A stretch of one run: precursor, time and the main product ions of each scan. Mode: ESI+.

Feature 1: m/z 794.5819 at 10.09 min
peaks = [(184.0747, 100), (164.0101, 18), (649.5151, 18), (790.5299, 12), (650.5223, 11), (791.5327, 11), (653.5517, 8), (748.4981, 8), (185.0775, 7), (747.4918, 6), (628.5363, 5), (651.5243, 5), (749.5062, 4), (792.5674, 4)]

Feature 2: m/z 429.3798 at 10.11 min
peaks = [(165.0925, 100), (167.0721, 26), (177.0917, 22), (151.0766, 16), (205.1237, 16), (163.1132, 15), (191.1084, 15), (149.0976, 14), (166.0960, 10), (175.1136, 8), (219.1403, 8), (109.1020, 7), (165.0564, 6), (429.3739, 6), (201.1292, 5), (137.0970, 5), (187.1145, 5), (137.0612, 4)]

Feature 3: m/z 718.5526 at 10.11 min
peaks = [(184.0744, 100), (577.5169, 78), (578.5174, 30), (579.5273, 8), (535.5258, 5), (306.7866, 5), (463.3102, 5), (267.1281, 5), (540.4993, 5), (702.3900, 4), (151.0906, 4), (395.2135, 4), (291.1992, 4), (698.1777, 4)]

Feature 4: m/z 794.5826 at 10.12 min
peaks = [(184.0747, 100), (164.0100, 15), (649.5148, 15), (790.5369, 15), (650.5176, 14), (747.4889, 11), (748.4937, 9), (627.5243, 8), (791.5259, 8), (792.5815, 8), (651.5244, 8), (653.5446, 7), (185.0777, 7), (654.5484, 7), (792.5311, 6), (755.4934, 5), (120.9680, 5), (361.2753, 4)]

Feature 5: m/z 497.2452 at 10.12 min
peaks = [(187.0375, 100), (188.0425, 17), (453.3303, 11), (454.3341, 9)]

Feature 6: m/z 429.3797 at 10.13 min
peaks = [(165.0925, 100), (177.0930, 22), (163.1132, 18), (205.1240, 17), (191.1084, 16), (149.0973, 16), (166.0959, 12), (219.1399, 8), (137.0977, 8), (167.0721, 7), (151.0766, 7), (175.1145, 6), (135.0823, 6), (177.1283, 4), (233.1545, 4), (203.1070, 4), (165.0564, 4), (95.0876, 4)]

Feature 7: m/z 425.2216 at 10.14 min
peaks = [(165.0935, 100), (177.0939, 25), (149.0978, 22), (191.1089, 19), (163.1118, 18), (205.1222, 14), (175.1144, 13), (135.0817, 8), (95.0856, 6), (237.1103, 6), (203.1090, 6), (219.1388, 6), (121.1051, 6), (123.0401, 5), (137.0976, 5), (201.1282, 5), (177.1266, 5), (373.3133, 5)]

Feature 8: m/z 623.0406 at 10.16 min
peaks = [(623.0314, 100), (540.0055, 93), (558.0173, 28), (477.9897, 25), (393.9699, 17), (455.9854, 14), (541.0116, 14), (262.2534, 13), (475.9962, 12), (415.9703, 7), (478.9824, 6), (413.9799, 6), (457.9835, 5), (353.9578, 5)]

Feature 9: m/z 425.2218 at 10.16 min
peaks = [(165.0930, 100), (163.1133, 27), (177.0926, 22), (137.0971, 18), (191.1086, 18), (205.1260, 17), (175.1136, 16), (149.0994, 15), (219.1358, 13), (123.0828, 9), (121.1030, 9), (179.0690, 9), (95.0877, 8), (139.0793, 7), (423.2264, 7), (135.1199, 7), (177.1292, 7), (187.1111, 6)]

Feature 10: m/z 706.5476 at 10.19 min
peaks = [(184.0754, 100), (703.4377, 15), (355.0757, 8), (185.0802, 7), (702.4302, 6), (356.0697, 6), (703.4979, 6), (652.4674, 5), (704.4395, 4), (517.2682, 4), (89.0594, 4), (343.0201, 4), (371.0979, 4)]

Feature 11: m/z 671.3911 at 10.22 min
peaks = [(671.3823, 100), (668.5900, 6), (197.0780, 5), (279.1196, 5), (253.1030, 4), (353.1704, 4), (215.1497, 4), (338.3390, 4)]

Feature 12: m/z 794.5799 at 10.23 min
peaks = [(184.0749, 100), (653.5469, 15), (649.5148, 13), (650.5214, 11), (791.5350, 11), (185.0761, 10), (790.5314, 8), (164.0090, 8), (651.5292, 7), (654.5511, 6), (756.5029, 6), (627.5325, 6), (792.5424, 5), (748.4978, 5), (747.4932, 4)]

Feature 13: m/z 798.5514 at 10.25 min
peaks = [(184.0743, 100), (745.4749, 21), (653.5476, 18), (654.5497, 16), (621.4865, 15), (185.0788, 13), (86.0983, 8), (755.4941, 7), (756.5114, 7), (146.9838, 5), (313.2773, 4), (164.0111, 4), (195.0091, 4), (796.6263, 4), (120.9688, 4), (103.0767, 4), (737.5059, 4), (599.4951, 3)]

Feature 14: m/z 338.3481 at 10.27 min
peaks = [(69.0716, 100), (83.0873, 76), (97.1032, 74), (95.0880, 64), (114.0931, 59), (81.0716, 55), (93.0712, 53), (107.0870, 51), (109.1027, 51), (97.0674, 45), (100.0771, 42), (135.1177, 37), (121.1030, 36), (79.0569, 30), (111.0819, 28), (125.0986, 27), (111.1190, 25), (91.0560, 24)]

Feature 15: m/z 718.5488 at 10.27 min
peaks = [(577.5215, 100), (184.0749, 55), (578.5220, 35), (670.3970, 17), (239.2357, 15), (669.3920, 14), (497.2716, 9), (265.2581, 8), (308.2928, 7), (79.0551, 6), (279.1609, 5), (83.0889, 5), (715.4867, 5), (121.1012, 5), (247.2439, 5), (716.5560, 5), (209.0859, 5), (475.2901, 4)]

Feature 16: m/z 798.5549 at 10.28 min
peaks = [(184.0741, 100), (621.4875, 21), (745.4763, 13), (653.5468, 9), (755.5043, 9), (164.0092, 8), (798.5438, 8), (756.4961, 7), (654.5446, 6), (185.0793, 6), (599.4929, 6), (86.0983, 5), (796.6041, 5), (146.9830, 4), (125.0033, 4), (498.2872, 3)]

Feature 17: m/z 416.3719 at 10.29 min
peaks = [(151.0772, 100), (150.0684, 33), (152.0822, 22), (191.1098, 17), (122.0748, 11), (123.0813, 8), (164.0817, 8), (163.0754, 6), (206.1258, 6), (135.0817, 5), (304.1221, 4)]

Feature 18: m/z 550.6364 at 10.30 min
peaks = [(550.6282, 100), (173.1375, 10), (169.1026, 10), (212.1588, 8), (119.0870, 7), (123.0438, 7), (121.1030, 7), (355.0759, 7), (119.9596, 7), (165.0513, 7), (249.1110, 7), (323.1516, 6), (135.1212, 6), (547.3679, 6), (363.2666, 6), (159.1171, 6), (547.3325, 6), (547.2947, 5)]

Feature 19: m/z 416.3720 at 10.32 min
peaks = [(151.0772, 100), (150.0683, 34), (191.1079, 22), (152.0825, 10), (192.1168, 7), (123.0456, 5), (145.1053, 5), (177.0935, 5), (121.0642, 4), (233.1149, 4), (362.2249, 4), (414.2461, 4)]

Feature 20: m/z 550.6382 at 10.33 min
peaks = [(163.1152, 100), (548.3275, 98), (133.1030, 92), (447.3815, 88), (265.1109, 87), (373.2332, 85), (123.0448, 82), (237.1115, 79), (307.1519, 77), (365.2119, 76), (547.3550, 74), (275.1681, 69), (165.0947, 67), (548.4006, 66)]

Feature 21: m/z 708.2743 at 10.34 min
peaks = [(667.2358, 100), (184.0768, 81), (668.2422, 22), (705.4727, 16), (669.2255, 14), (379.1674, 10), (670.2394, 9), (123.0440, 8), (185.0802, 8), (706.5252, 7), (651.2241, 7), (607.3812, 7), (195.1060, 7), (277.1446, 6), (528.4669, 6), (161.0979, 6), (481.2179, 6), (608.3877, 6)]

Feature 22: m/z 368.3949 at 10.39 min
peaks = [(102.0944, 100), (97.0678, 88), (74.0631, 72), (88.0773, 69), (135.1172, 63), (179.0682, 57), (271.2953, 56), (111.0813, 55), (125.0926, 46)]

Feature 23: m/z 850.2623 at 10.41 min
peaks = [(355.0707, 100), (371.1015, 57), (429.0869, 37), (372.1033, 27), (356.0725, 25), (445.1211, 22), (357.0671, 18), (359.0275, 18), (223.0654, 17), (281.0536, 14), (299.0621, 13), (341.0181, 12), (297.0846, 12), (430.0891, 11), (431.0847, 11), (373.0966, 10), (447.1160, 9), (184.0741, 8)]

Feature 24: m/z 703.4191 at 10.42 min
peaks = [(184.0743, 100), (671.3807, 39), (355.0700, 13), (645.3646, 13), (701.4269, 13), (672.3858, 12), (646.3638, 9), (429.0938, 9), (495.2733, 7), (673.3812, 7), (685.3978, 7), (356.0750, 7), (371.1014, 6), (209.0823, 6), (483.2220, 6), (379.2102, 6), (367.1931, 5), (311.1517, 5)]

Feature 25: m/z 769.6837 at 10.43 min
peaks = [(627.5321, 100), (769.6722, 92), (184.0753, 58), (628.5350, 44), (341.3036, 36), (179.0019, 25), (195.0002, 24), (629.5408, 19), (342.3069, 18), (281.1098, 14), (203.1842, 10), (229.0061, 9), (164.9873, 9), (198.9932, 7), (210.9913, 7), (213.0092, 6), (180.9852, 6), (269.2241, 6)]

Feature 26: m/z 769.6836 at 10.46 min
peaks = [(627.5298, 100), (184.0741, 73), (179.0021, 43), (194.9989, 36), (628.5358, 29), (180.9811, 20), (629.5432, 18), (164.9883, 15), (228.9984, 14), (341.3063, 14), (435.2819, 14), (197.0135, 14), (451.2743, 12), (251.1364, 11), (766.5587, 11), (133.1051, 10), (767.5740, 10), (418.2686, 9)]

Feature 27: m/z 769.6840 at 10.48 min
peaks = [(627.5335, 100), (184.0746, 91), (179.0033, 53), (628.5339, 46), (194.9978, 41), (164.9858, 30), (197.0129, 27), (341.3056, 23), (629.5405, 21), (229.0024, 17), (435.2794, 17), (210.9931, 16), (263.0955, 15), (267.0926, 14), (180.9852, 14), (213.0067, 14), (249.0818, 12), (180.0035, 11)]

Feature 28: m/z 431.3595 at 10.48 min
peaks = [(165.0923, 100), (167.0699, 54), (151.0773, 25), (166.0948, 21), (191.1083, 19), (205.1251, 15), (163.1111, 15), (193.0863, 12), (139.0789, 11), (149.0976, 10), (221.1207, 9), (161.0613, 9), (203.1079, 9), (203.1445, 7), (168.0746, 7), (177.0923, 7), (217.1227, 7), (189.0958, 7)]

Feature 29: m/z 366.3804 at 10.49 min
peaks = [(147.1188, 100), (161.1344, 82), (109.1033, 74), (107.0869, 71), (95.0872, 51), (135.1186, 46), (119.0876, 45), (105.0716, 44), (81.0721, 44), (133.1026, 43), (93.0715, 42), (91.0555, 34), (123.1197, 33), (175.1505, 28), (121.1029, 26), (79.0555, 22), (159.1194, 21), (149.1334, 20)]

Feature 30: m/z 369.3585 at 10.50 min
peaks = [(147.1183, 100), (161.1341, 77), (109.1028, 54), (95.0873, 52), (105.0717, 49), (135.1186, 47), (119.0871, 41), (133.1028, 39), (81.0712, 36), (93.0716, 27), (175.1505, 24), (107.0871, 24), (121.1019, 23), (123.1196, 23), (149.1334, 20), (79.0558, 19), (91.0558, 19), (215.1810, 17)]

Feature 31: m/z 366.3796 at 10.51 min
peaks = [(147.1190, 100), (109.1037, 67), (105.0716, 62), (161.1337, 57), (93.0726, 54), (95.0874, 53), (119.0869, 52), (135.1177, 46), (175.1488, 38), (133.1030, 36), (107.0875, 34), (81.0717, 27), (121.1029, 26), (159.1203, 20), (149.1341, 18), (123.1195, 16), (91.0556, 15), (97.1038, 14)]

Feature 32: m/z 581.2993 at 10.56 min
peaks = [(452.3614, 100), (266.2868, 34), (453.3610, 34), (267.2873, 12), (560.5739, 10), (579.3184, 9), (209.0785, 9), (123.0434, 7), (454.3584, 6), (312.3256, 5), (351.1774, 5), (309.1632, 5), (321.1685, 5), (193.0531, 5), (562.5756, 5), (207.0655, 4), (281.2461, 4)]

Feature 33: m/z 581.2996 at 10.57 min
peaks = [(452.3616, 100), (266.2859, 33), (453.3611, 31), (312.3250, 14), (267.2907, 10), (284.2947, 9), (560.5756, 7), (561.5713, 6), (137.1328, 6), (578.5737, 5), (579.5856, 5), (521.2643, 4), (179.0698, 4), (454.3690, 4), (117.9594, 4), (123.0433, 4), (579.3338, 3), (466.2864, 3)]

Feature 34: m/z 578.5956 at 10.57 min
peaks = [(452.3611, 100), (266.2853, 80), (560.5704, 20), (453.3640, 19), (267.2864, 15), (312.3280, 13), (284.2906, 10), (237.1139, 8), (295.1543, 8), (186.0676, 7), (95.0901, 6), (520.2941, 6), (211.0961, 6), (145.0510, 6), (578.5910, 6), (575.3784, 6), (313.3247, 5), (291.1159, 5)]

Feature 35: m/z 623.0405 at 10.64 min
peaks = [(540.0025, 100), (477.9872, 28), (558.0192, 22), (475.9875, 20), (413.9778, 17), (541.0074, 14), (455.9893, 14), (393.9728, 14), (415.9718, 12), (351.9613, 9), (411.9850, 8), (331.9560, 8), (496.0010, 7), (414.9569, 7), (559.0137, 6), (123.0415, 6), (395.9674, 6), (541.9928, 6)]

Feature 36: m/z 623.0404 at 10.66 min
peaks = [(540.0018, 100), (477.9859, 54), (558.0124, 37), (475.9923, 26), (541.0114, 19), (393.9630, 15), (413.9744, 15), (455.9864, 12), (415.9778, 9), (478.9765, 9), (353.9598, 8), (269.9399, 7), (602.0259, 7), (331.9601, 6), (351.9663, 6), (352.9417, 5), (476.9935, 5), (287.9410, 5)]

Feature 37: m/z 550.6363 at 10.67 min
peaks = [(157.1016, 100), (171.1179, 89), (460.3713, 84), (185.1323, 76), (119.0860, 70), (237.1653, 66), (169.1013, 66), (249.1609, 64), (135.1167, 60), (179.0691, 60), (123.1180, 56), (175.1513, 55), (279.1225, 50), (105.0712, 46), (120.0963, 46), (547.3857, 44), (197.1348, 43), (107.0832, 41)]

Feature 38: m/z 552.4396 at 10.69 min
peaks = [(550.6271, 100), (157.1046, 14), (171.1172, 12), (211.1489, 10), (237.1647, 10), (161.1332, 9), (159.1186, 9), (223.0696, 7), (223.1476, 7), (460.3675, 6), (120.0986, 6), (121.1006, 6), (181.0827, 6), (461.3745, 6), (95.0857, 6), (133.1034, 6), (195.1134, 6), (209.1223, 6)]

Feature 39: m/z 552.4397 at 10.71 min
peaks = [(550.6245, 100), (199.1501, 8), (323.1457, 7), (550.3383, 6), (167.0678, 6), (175.1502, 6), (163.0704, 6), (279.2245, 6), (433.2187, 6), (263.1766, 5), (337.2208, 5), (407.1605, 5)]

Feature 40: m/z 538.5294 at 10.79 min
peaks = [(264.2691, 100), (282.2808, 14), (252.2700, 12), (236.2387, 8), (284.2977, 6), (283.2799, 5), (209.0804, 5), (351.1719, 5), (265.2710, 5), (233.1136, 4), (284.9994, 4), (163.0735, 4), (219.0964, 4), (536.3124, 3), (284.2562, 3), (235.0972, 3), (307.1140, 3), (309.1320, 3)]

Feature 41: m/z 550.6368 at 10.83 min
peaks = [(165.0519, 100), (367.1804, 82), (291.1577, 76), (123.0843, 73), (253.1051, 65), (548.3829, 63), (169.0502, 59), (326.1308, 58), (509.7931, 55)]

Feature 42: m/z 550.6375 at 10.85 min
peaks = [(292.1618, 100), (181.0825, 90), (223.0965, 79), (117.9598, 77), (123.0397, 73), (379.1749, 69), (512.5946, 67), (251.0860, 66), (491.2552, 60)]

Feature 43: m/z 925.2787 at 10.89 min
peaks = [(355.0706, 100), (371.0986, 85), (429.0876, 57), (445.1205, 41), (356.0723, 32), (299.0606, 31), (359.0273, 28), (357.0655, 26), (372.0996, 24), (281.0527, 21), (373.0929, 19), (430.0879, 18), (297.0844, 18), (446.1158, 16), (431.0892, 15), (223.0657, 15), (300.0610, 13), (374.1013, 11)]

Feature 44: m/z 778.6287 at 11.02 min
peaks = [(184.0739, 100), (146.9854, 7), (639.4875, 7), (721.4810, 6), (86.0993, 5), (185.0815, 4), (597.4817, 4), (722.4852, 4), (237.1103, 4), (244.1198, 3)]

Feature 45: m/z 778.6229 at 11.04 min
peaks = [(184.0735, 100), (778.6163, 22), (639.4877, 8), (721.4687, 7), (575.5008, 7), (597.4930, 5), (640.4991, 4), (146.9841, 4), (598.4854, 3), (723.4785, 3), (711.5466, 3), (337.0939, 3)]

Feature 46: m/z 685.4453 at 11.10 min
peaks = [(683.5922, 100), (683.5648, 90), (241.1211, 87), (237.1136, 85), (683.3599, 82), (121.0613, 78), (409.2164, 69), (253.1027, 68), (365.1549, 62), (107.9692, 61), (373.2076, 57), (311.1495, 57), (323.1437, 57), (413.1377, 57), (465.0289, 54)]

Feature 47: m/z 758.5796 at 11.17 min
peaks = [(184.0735, 100), (185.0763, 11), (696.4568, 5), (756.5197, 5), (549.4897, 4), (695.4606, 4), (755.6863, 3), (755.5551, 3)]

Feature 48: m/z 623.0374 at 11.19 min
peaks = [(539.9960, 100), (477.9801, 45), (137.0599, 28), (209.0763, 21), (191.0690, 21), (415.9648, 17), (393.9647, 15), (475.9822, 15), (251.1274, 13), (558.0161, 13), (277.1433, 13), (323.1494, 12), (465.2478, 12), (381.1610, 12), (621.4831, 12), (193.0845, 12), (341.1533, 11), (413.9763, 11)]

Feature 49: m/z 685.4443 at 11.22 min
peaks = [(683.5817, 100), (241.1146, 76), (137.0588, 72), (226.9492, 64), (165.0934, 64), (80.9490, 54), (279.1200, 52), (683.4189, 52), (239.0865, 51), (247.1249, 51), (683.7197, 51)]

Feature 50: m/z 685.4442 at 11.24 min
peaks = [(685.4291, 100)]

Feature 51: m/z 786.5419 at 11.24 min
peaks = [(124.0880, 100), (184.0738, 65), (663.4496, 34), (607.3878, 31), (122.0969, 29), (551.3252, 25), (608.3874, 19), (664.4495, 15), (495.2630, 10), (782.5588, 8), (552.3316, 7), (185.0782, 6), (125.0928, 4), (783.5637, 3), (164.0105, 3), (609.3793, 3)]

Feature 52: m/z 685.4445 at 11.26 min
peaks = [(685.4294, 100)]

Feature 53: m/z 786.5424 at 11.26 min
peaks = [(124.0877, 100), (184.0738, 62), (607.3872, 36), (663.4489, 33), (122.0974, 33), (551.3216, 26), (664.4523, 20), (608.3902, 17), (552.3265, 8), (495.2607, 8), (123.0989, 6), (125.0890, 5), (496.2738, 4), (665.4484, 4), (609.3991, 3), (783.5674, 3), (146.9838, 3)]

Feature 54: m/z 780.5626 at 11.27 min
peaks = [(184.0741, 100), (122.0980, 47), (124.0872, 36), (607.3867, 20), (721.4728, 20), (146.9837, 19), (722.4722, 13), (551.3278, 13), (597.4791, 12), (663.4481, 11), (598.4854, 11), (116.1084, 9), (575.4925, 8), (185.0783, 8), (599.4982, 7), (577.5159, 4), (664.4518, 4), (191.0328, 4)]

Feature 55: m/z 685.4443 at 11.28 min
peaks = [(685.4288, 100)]

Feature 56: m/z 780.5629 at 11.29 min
peaks = [(184.0734, 100), (122.0965, 28), (721.4670, 22), (597.4738, 19), (146.9813, 17), (663.4503, 15), (124.0879, 13), (116.1090, 12), (607.3755, 12), (598.4868, 9), (86.0978, 8), (722.4717, 8), (575.5030, 6), (185.0761, 6), (200.9513, 5), (495.2580, 5), (226.9524, 5), (576.4993, 4)]

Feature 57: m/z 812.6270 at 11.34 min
peaks = [(184.0745, 100), (809.5744, 18), (185.0776, 11), (808.5612, 9), (123.0412, 8), (749.4988, 6), (86.0966, 6), (146.9832, 5), (769.6497, 4), (455.2148, 4), (809.4626, 4)]

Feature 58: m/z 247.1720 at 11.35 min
peaks = [(124.0877, 100), (148.0875, 29), (107.0620, 11), (165.1122, 5), (125.0908, 4)]

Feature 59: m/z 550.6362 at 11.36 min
peaks = [(249.0739, 100), (123.0453, 90), (209.0762, 85), (197.0798, 77), (319.1933, 72), (153.0534, 69), (451.2271, 68), (238.1076, 64), (321.1287, 61), (71.9854, 60)]

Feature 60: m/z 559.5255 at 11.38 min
peaks = [(123.0430, 100), (125.0221, 86), (136.8822, 65), (437.2134, 63), (557.4487, 56), (107.0477, 55)]

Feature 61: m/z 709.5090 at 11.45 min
peaks = [(641.5048, 100), (642.5088, 37), (643.5122, 13), (641.4487, 5), (640.4673, 5), (209.0786, 5), (221.1136, 5), (375.2097, 4), (149.0161, 4)]

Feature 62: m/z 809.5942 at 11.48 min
peaks = [(184.0744, 100), (146.9826, 12), (622.4921, 10), (641.5054, 10), (747.4730, 7), (746.4759, 7), (625.5128, 6), (805.5399, 6), (749.4996, 5), (626.5251, 3), (185.0732, 3), (627.5441, 3), (806.5400, 3)]

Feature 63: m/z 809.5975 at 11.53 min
peaks = [(184.0734, 100), (146.9819, 15), (622.4802, 15), (746.4713, 12), (747.4733, 11), (749.4965, 10), (626.5057, 9), (185.0748, 9), (806.5493, 8), (807.7531, 8), (625.5153, 7), (805.5395, 7), (86.0968, 7), (751.5038, 6), (628.4966, 6), (147.9857, 6), (195.0981, 6), (681.4219, 6)]

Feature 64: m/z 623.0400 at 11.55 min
peaks = [(539.9965, 100), (475.9932, 29), (415.9727, 15), (349.1963, 11), (553.2719, 10), (621.3206, 10)]

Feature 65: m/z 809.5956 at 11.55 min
peaks = [(184.0731, 100), (625.5080, 30), (746.4591, 16), (622.4785, 14), (86.0971, 12), (146.9846, 10), (626.5125, 10), (641.5063, 9), (805.5558, 9), (806.5483, 8), (621.4897, 7), (749.5073, 7), (750.4951, 7), (748.4879, 7), (495.2920, 7), (749.5654, 6), (624.5722, 6), (600.5002, 6)]

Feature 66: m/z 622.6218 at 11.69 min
peaks = [(264.2681, 100), (540.0002, 52), (265.2680, 27), (282.2803, 16), (477.9872, 15), (211.0957, 11), (455.9809, 11), (558.0176, 10), (193.0820, 9), (619.3795, 8), (475.9770, 8), (64.9786, 8), (619.4397, 8), (235.1448, 8), (285.1254, 8), (291.1532, 8), (409.1441, 7), (237.1055, 7)]

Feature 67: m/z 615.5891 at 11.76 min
peaks = [(209.0795, 100), (311.1430, 59), (135.0790, 46), (217.1054, 46), (341.1579, 42), (226.9520, 41), (395.2010, 39), (613.3345, 35)]

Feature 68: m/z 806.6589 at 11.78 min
peaks = [(184.0744, 100), (804.5414, 67), (745.4705, 42), (621.4797, 35), (146.9820, 34), (86.0967, 27), (746.4714, 22), (622.4792, 21), (749.4973, 20), (599.5114, 14), (264.2674, 12), (750.4958, 10), (454.9570, 10), (751.5291, 9), (190.0666, 8), (313.2747, 8), (626.5110, 8), (121.9614, 7)]

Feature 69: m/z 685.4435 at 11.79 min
peaks = [(683.3942, 100), (181.0816, 76), (683.3521, 74), (295.1487, 62), (263.1240, 59), (603.0363, 59)]

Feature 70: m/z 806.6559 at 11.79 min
peaks = [(745.4761, 100), (184.0754, 84), (804.5402, 72), (146.9840, 62), (621.4756, 56), (622.4796, 54), (746.4673, 22), (626.5129, 22), (749.4850, 17), (625.5051, 16), (605.0197, 15), (86.0983, 15), (750.5096, 14), (600.1465, 14), (670.6048, 13), (264.2643, 12)]

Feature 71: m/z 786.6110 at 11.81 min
peaks = [(184.0733, 100), (264.2673, 15), (723.4746, 14), (783.5544, 13), (782.5582, 13), (604.5975, 11), (124.0874, 11), (146.9826, 11), (577.5038, 11), (226.9512, 9), (599.4943, 8), (743.4466, 7), (784.5579, 6), (600.4805, 6), (265.2736, 6), (185.0780, 6), (663.4435, 5), (252.1324, 5)]

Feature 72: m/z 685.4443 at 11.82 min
peaks = [(683.4211, 100), (226.9500, 57), (627.4774, 56), (249.1122, 55), (683.6449, 47), (344.1648, 42), (253.1001, 39), (251.1295, 35), (260.0555, 35)]

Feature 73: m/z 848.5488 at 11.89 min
peaks = [(780.5432, 100), (781.5435, 58), (721.4748, 36), (597.4822, 18), (782.5469, 18), (146.9827, 16), (722.4741, 11), (723.4669, 9), (598.4704, 6), (575.5043, 5), (437.2231, 5), (787.5600, 4), (845.5992, 4)]

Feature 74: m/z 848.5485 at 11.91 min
peaks = [(780.5420, 100), (781.5442, 37), (721.4707, 25), (146.9830, 13), (782.5430, 12), (597.4810, 10), (722.4776, 10), (598.4794, 7), (576.4960, 4)]

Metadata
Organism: Homo sapiens
MS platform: maXis
This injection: clinical group: inflammatory bowel disease; material: blood serum
Study: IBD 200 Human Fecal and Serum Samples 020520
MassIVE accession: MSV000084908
